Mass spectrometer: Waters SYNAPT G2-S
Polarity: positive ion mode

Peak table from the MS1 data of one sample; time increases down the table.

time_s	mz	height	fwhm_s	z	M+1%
813	213.161	2.5e2	1	-	-
813	688.159	4.1e2	3	-	-
813	296.193	2.9e2	5	-	-
814	503.289	3.2e2	5	-	-
814	325.700	2.7e2	4	-	-
814	519.328	3.1e2	1	-	-
814	534.285	3.8e2	1	-	-
814	432.206	3.1e2	5	-	-
814	352.199	2.3e2	2	-	-
814	294.670	3.6e2	2	2	25
814	98.976	3.0e2	2	-	-
815	430.238	3.0e2	6	-	-
815	435.239	4.2e2	5	-	-
815	419.240	3.9e2	6	-	-
815	515.292	3.2e2	6	-	-
815	408.223	2.8e2	2	-	-
816	388.180	2.7e2	2	-	-
816	318.197	2.5e2	1	-	-
816	448.246	2.6e2	3	-	-
816	294.672	2.4e2	1	-	-
816	519.326	3.0e2	1	-	-
817	465.250	3.7e2	8	-	-
818	423.258	3.5e2	4	-	-
819	317.195	2.7e2	5	-	-
820	352.198	3.2e2	5	-	-
820	325.193	3.5e2	3	2	52
820	507.326	3.3e2	3	-	-
820	503.286	3.0e2	3	-	-
820	168.621	2.4e2	3	-	-
820	563.322	2.7e2	4	-	-
820	291.141	2.3e2	3	-	-
820	449.235	4.2e2	4	-	-
820	435.257	3.7e2	7	-	-
821	389.214	3.5e2	3	-	-
821	303.071	3.2e2	2	-	-
821	419.219	3.1e2	4	-	-
822	515.291	3.4e2	5	-	-
822	435.234	4.0e2	6	-	-
822	221.028	3.0e2	2	-	-
822	231.636	2.7e2	5	-	-
